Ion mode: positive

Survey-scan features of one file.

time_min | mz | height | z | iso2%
2.50 | 416.679 | 3.4e3 | - | -
2.50 | 382.160 | 3.4e3 | - | -
2.51 | 217.134 | 1.6e4 | - | -
2.51 | 561.218 | 1.4e4 | 1 | -
2.51 | 208.097 | 1.4e4 | - | -
2.51 | 254.102 | 1.2e4 | - | -
2.51 | 466.597 | 7.9e3 | 3 | -
2.51 | 300.087 | 7.9e3 | 2 | -
2.51 | 155.535 | 7.2e3 | - | -
2.51 | 146.528 | 5.3e3 | - | -
2.51 | 338.055 | 4.4e3 | - | -
2.51 | 351.085 | 4.0e3 | - | -
2.51 | 416.898 | 3.9e3 | - | -
2.51 | 446.750 | 3.6e3 | - | -
2.51 | 269.126 | 1.0e4 | - | -
2.51 | 451.752 | 6.0e3 | - | -
2.51 | 218.148 | 5.8e3 | - | -
2.51 | 167.549 | 4.8e3 | - | -
2.52 | 198.940 | 2.1e4 | - | -
2.52 | 318.878 | 1.4e4 | - | -
2.52 | 188.918 | 1.3e4 | - | -
2.52 | 136.075 | 1.2e4 | - | -
2.52 | 231.908 | 1.0e4 | - | -
2.52 | 273.954 | 7.9e3 | - | -
2.52 | 77.038 | 7.4e3 | - | -
2.52 | 229.143 | 6.3e3 | - | -
2.52 | 91.057 | 4.8e3 | - | -
2.52 | 400.234 | 4.2e3 | - | -
2.52 | 364.220 | 7.3e3 | 2 | -
2.52 | 585.371 | 5.3e3 | - | -
2.53 | 523.234 | 1.9e4 | 3 | -
2.53 | 392.678 | 1.5e4 | 2 | -
2.53 | 174.076 | 9.0e3 | - | -
2.53 | 244.059 | 6.4e3 | - | -
2.53 | 202.012 | 4.4e3 | - | -
2.53 | 440.191 | 4.1e3 | - | -
2.53 | 402.166 | 3.2e3 | - | -
2.53 | 260.073 | 1.9e4 | - | -
2.53 | 765.368 | 1.8e4 | 2 | -
2.53 | 392.930 | 1.2e4 | - | -
